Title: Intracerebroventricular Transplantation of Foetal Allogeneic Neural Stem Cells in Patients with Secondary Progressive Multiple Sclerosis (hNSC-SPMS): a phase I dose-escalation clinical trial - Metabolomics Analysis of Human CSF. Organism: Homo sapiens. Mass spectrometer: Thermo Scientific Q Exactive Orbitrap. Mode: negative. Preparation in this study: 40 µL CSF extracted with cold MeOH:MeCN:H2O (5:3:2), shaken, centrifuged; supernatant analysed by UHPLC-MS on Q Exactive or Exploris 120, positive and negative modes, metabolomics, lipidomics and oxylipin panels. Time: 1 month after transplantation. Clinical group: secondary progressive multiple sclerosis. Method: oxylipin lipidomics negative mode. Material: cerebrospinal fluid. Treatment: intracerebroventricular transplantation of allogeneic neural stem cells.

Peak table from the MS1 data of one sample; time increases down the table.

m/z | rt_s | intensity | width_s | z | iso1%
193.035 | 264 | 1.4e5 | 3 | - | -
179.019 | 264 | 1.2e5 | 2 | - | -
358.993 | 264 | 9.4e4 | 3 | - | -
358.014 | 264 | 7.6e4 | 3 | - | -
195.014 | 264 | 6.0e4 | 3 | - | -
465.110 | 264 | 5.8e4 | 7 | - | -
101.932 | 264 | 5.7e4 | 4 | - | -
136.047 | 264 | 4.9e4 | 3 | - | -
532.987 | 264 | 4.8e4 | 3 | - | -
147.029 | 264 | 2.9e5 | 2 | - | -
168.019 | 264 | 2.3e5 | 2 | - | -
224.031 | 264 | 1.9e5 | 9 | - | -
376.042 | 264 | 1.5e5 | 2 | - | -
166.262 | 264 | 1.5e5 | 2 | - | -
427.068 | 264 | 1.4e5 | 2 | - | -
152.967 | 264 | 1.3e5 | 2 | - | -
166.811 | 264 | 9.8e4 | 2 | - | -
632.036 | 264 | 9.7e4 | 3 | 1 | 58
233.028 | 264 | 9.5e4 | 3 | - | -
455.072 | 264 | 7.0e4 | 4 | - | -
213.025 | 264 | 6.5e4 | 3 | - | -
505.051 | 264 | 6.4e4 | 4 | - | -
164.525 | 264 | 6.1e4 | 3 | - | -
490.020 | 264 | 5.9e4 | 3 | - | -
213.042 | 264 | 5.6e4 | 3 | - | -
132.974 | 264 | 4.7e4 | 3 | - | -
107.024 | 264 | 4.5e4 | 2 | - | -
165.816 | 264 | 1.3e5 | 2 | - | -
164.588 | 264 | 1.1e5 | 2 | - | -
477.129 | 264 | 9.7e4 | 4 | - | -
136.972 | 264 | 9.7e4 | 2 | - | -
151.987 | 264 | 9.5e4 | 2 | - | -
212.045 | 264 | 8.9e4 | 3 | - | -
487.022 | 264 | 7.8e4 | 3 | - | -
165.557 | 264 | 6.5e4 | 3 | - | -
233.015 | 264 | 6.3e4 | 3 | - | -
447.081 | 264 | 6.2e4 | 5 | - | -
159.065 | 264 | 5.9e4 | 4 | - | -
133.049 | 264 | 5.7e4 | 3 | - | -
532.020 | 264 | 4.7e4 | 3 | - | -
119.961 | 264 | 4.6e4 | 2 | - | -
451.022 | 265 | 4.7e4 | 2 | - | -
159.893 | 265 | 6.0e4 | 4 | - | -
241.181 | 265 | 5.9e4 | 6 | - | -
227.165 | 265 | 4.3e4 | 23 | - | -
250.145 | 266 | 1.4e5 | 2 | - | -
164.082 | 266 | 5.1e4 | 1 | - | -
349.236 | 266 | 5.0e4 | 3 | - | -
731.177 | 266 | 4.3e4 | 2 | - | -
278.187 | 266 | 3.9e4 | 3 | - | -
161.893 | 266 | 2.6e4 | 1 | - | -
201.113 | 266 | 2.2e4 | 1 | - | -
311.063 | 266 | 2.0e4 | 2 | - | -
157.086 | 266 | 6.0e4 | 24 | - | -
377.161 | 266 | 3.7e4 | 2 | - | -
121.039 | 266 | 3.2e4 | 2 | - | -
511.118 | 266 | 3.1e4 | 2 | - | -
242.056 | 266 | 3.0e4 | 2 | - | -
118.926 | 266 | 2.6e4 | 2 | - | -
181.097 | 266 | 3.4e4 | 2 | - | -
133.039 | 266 | 2.6e4 | 2 | - | -
645.066 | 267 | 2.7e5 | 3 | 1 | 43
635.037 | 267 | 1.2e5 | 2 | 1 | 54
583.433 | 267 | 1.2e5 | 4 | 1 | 33
523.062 | 267 | 9.4e4 | 2 | 1 | 38
409.272 | 267 | 4.7e4 | 2 | - | -
229.144 | 267 | 3.0e4 | 2 | - | -
125.034 | 267 | 2.9e4 | 1 | - | -
216.124 | 267 | 2.0e4 | 2 | - | -
137.071 | 267 | 5.1e4 | 23 | - | -
215.009 | 267 | 2.9e4 | 18 | - | -
389.876 | 268 | 2.1e5 | 3 | - | -
488.108 | 268 | 1.1e5 | 3 | - | -
388.277 | 268 | 2.9e5 | 2 | - | -
226.986 | 268 | 2.2e5 | 3 | - | -
452.072 | 268 | 2.2e5 | 3 | 1 | 30
689.111 | 268 | 1.9e5 | 2 | 1 | 63
503.069 | 268 | 1.7e5 | 3 | 1 | 37
507.139 | 268 | 1.3e5 | 3 | - | -
434.135 | 268 | 1.3e5 | 2 | - | -
417.071 | 268 | 1.0e5 | 3 | - | -
717.105 | 268 | 1.0e5 | 2 | - | -
348.010 | 268 | 9.0e4 | 2 | - | -
431.124 | 268 | 8.5e4 | 4 | - | -
266.963 | 268 | 7.4e4 | 2 | - | -
489.109 | 268 | 6.7e4 | 3 | - | -
128.958 | 268 | 5.7e4 | 3 | - | -
418.073 | 268 | 5.7e4 | 4 | - | -
530.003 | 268 | 5.3e4 | 4 | - | -
507.104 | 268 | 5.3e4 | 2 | - | -
154.946 | 268 | 5.0e4 | 3 | - | -
474.094 | 268 | 4.5e4 | 3 | - | -
421.031 | 268 | 3.9e4 | 4 | - | -
303.002 | 268 | 3.5e4 | 2 | - | -
104.952 | 268 | 3.1e4 | 4 | - | -
350.970 | 268 | 2.5e5 | 2 | 1 | 25
539.094 | 268 | 2.4e5 | 2 | 1 | 39
761.150 | 268 | 2.3e5 | 2 | 1 | 72
491.998 | 268 | 1.9e5 | 2 | - | -
274.972 | 268 | 1.9e5 | 2 | - | -
305.964 | 268 | 1.9e5 | 2 | - | -
492.996 | 268 | 1.9e5 | 2 | 1 | 42
701.252 | 268 | 1.9e5 | 3 | 1 | 53
465.055 | 268 | 1.9e5 | 2 | 1 | 38
301.006 | 268 | 1.7e5 | 3 | - | -
363.042 | 268 | 1.5e5 | 2 | - | -
433.013 | 268 | 1.2e5 | 3 | - | -
487.054 | 268 | 1.1e5 | 2 | - | -
306.961 | 268 | 1.0e5 | 2 | - | -
634.015 | 268 | 9.4e4 | 3 | - | -
244.997 | 268 | 8.5e4 | 3 | - | -
389.286 | 268 | 8.4e4 | 3 | - | -
653.087 | 268 | 7.3e4 | 3 | - | -
458.050 | 268 | 6.0e4 | 3 | - | -
593.039 | 268 | 5.6e4 | 3 | - | -
233.924 | 268 | 5.4e4 | 2 | - | -
127.037 | 268 | 2.8e4 | 21 | - | -
144.065 | 268 | 2.5e4 | 23 | - | -
477.093 | 269 | 2.1e5 | 3 | 1 | 40
465.092 | 269 | 1.9e5 | 3 | 1 | 40
360.083 | 269 | 1.8e5 | 3 | - | -
491.090 | 269 | 1.6e5 | 2 | - | -
361.081 | 269 | 1.4e5 | 2 | - | -
469.044 | 269 | 1.3e5 | 2 | - | -
180.972 | 269 | 1.3e5 | 4 | - | -
376.023 | 269 | 1.3e5 | 4 | - | -
527.020 | 269 | 1.3e5 | 3 | - | -
667.047 | 269 | 1.2e5 | 2 | 1 | 57
473.029 | 269 | 9.1e4 | 3 | - | -
483.059 | 269 | 7.9e4 | 4 | - | -
641.108 | 269 | 7.8e4 | 2 | - | -
302.985 | 269 | 7.7e4 | 4 | - | -
525.054 | 269 | 7.7e4 | 3 | - | -
525.037 | 269 | 6.7e4 | 3 | - | -
491.107 | 269 | 5.9e4 | 3 | - | -
102.955 | 269 | 5.4e4 | 7 | - | -
519.140 | 269 | 4.6e4 | 2 | - | -
102.779 | 269 | 4.5e4 | 2 | - | -
443.012 | 269 | 4.5e4 | 3 | - | -
131.034 | 269 | 4.2e4 | 4 | - | -
505.125 | 269 | 4.2e4 | 4 | - | -
117.018 | 269 | 3.1e4 | 5 | - | -
287.044 | 269 | 1.3e5 | 2 | - | -
569.066 | 269 | 7.4e4 | 3 | - | -
501.051 | 269 | 5.2e4 | 4 | - | -
146.982 | 269 | 5.0e4 | 24 | - | -
162.019 | 269 | 4.8e4 | 4 | - | -
160.892 | 269 | 4.8e4 | 24 | - | -
103.039 | 269 | 1.7e5 | 19 | - | -
558.990 | 269 | 4.3e4 | 1 | - | -
114.933 | 269 | 2.8e4 | 19 | - | -
379.156 | 270 | 1.9e5 | 8 | - | -
201.037 | 270 | 2.7e4 | 19 | - | -
523.062 | 270 | 1.2e5 | 2 | 1 | 49
451.023 | 270 | 6.1e4 | 2 | 1 | 39
347.150 | 270 | 3.8e4 | 2 | - | -
345.171 | 270 | 2.6e4 | 2 | - | -
168.102 | 270 | 2.6e4 | 19 | - | -
353.201 | 270 | 2.5e5 | 3 | 1 | 23
277.184 | 270 | 2.3e5 | 3 | 1 | 15
416.337 | 270 | 4.9e4 | 1 | - | -
729.479 | 270 | 3.6e4 | 2 | - | -
411.158 | 270 | 3.1e4 | 18 | - | -
388.097 | 270 | 2.5e4 | 6 | - | -
409.273 | 271 | 7.0e4 | 2 | - | -
313.238 | 271 | 4.7e4 | 3 | - | -
479.018 | 271 | 2.4e4 | 3 | - | -
171.019 | 271 | 2.3e4 | 19 | - | -
160.973 | 271 | 1.9e4 | 12 | - | -
463.077 | 271 | 3.3e4 | 4 | - | -
207.087 | 271 | 2.2e4 | 6 | - | -
584.139 | 271 | 2.0e4 | 10 | - | -
229.144 | 271 | 1.9e4 | 18 | - | -
447.064 | 271 | 2.0e5 | 6 | 1 | 36
409.022 | 271 | 7.2e4 | 3 | 1 | 24
165.261 | 271 | 6.4e4 | 2 | - | -
313.043 | 271 | 3.8e4 | 5 | - | -
149.198 | 271 | 3.6e4 | 2 | - | -
423.044 | 271 | 3.4e4 | 2 | - | -
223.375 | 271 | 2.2e4 | 3 | - | -
148.051 | 271 | 2.0e4 | 19 | - | -
148.818 | 271 | 2.0e4 | 4 | - | -
164.820 | 272 | 3.7e4 | 3 | - | -
149.071 | 272 | 3.5e4 | 19 | - | -
167.082 | 272 | 2.8e4 | 19 | - | -
372.064 | 272 | 2.6e4 | 3 | - | -
132.055 | 272 | 2.3e4 | 18 | - | -
194.081 | 272 | 2.0e4 | 16 | - | -
124.050 | 272 | 2.0e4 | 18 | - | -
154.050 | 272 | 1.9e4 | 18 | - | -
397.226 | 272 | 1.4e5 | 3 | 1 | 22
414.322 | 272 | 3.6e4 | 2 | - | -
108.044 | 272 | 2.7e4 | 18 | - | -
529.305 | 272 | 2.1e4 | 2 | - | -
421.227 | 273 | 1.5e5 | 3 | 1 | 27
345.132 | 273 | 6.1e4 | 2 | - | -
485.279 | 273 | 3.5e4 | 3 | - | -
327.094 | 273 | 2.7e4 | 2 | - | -
173.030 | 273 | 2.2e4 | 18 | - | -
441.252 | 273 | 6.5e4 | 3 | 1 | 23
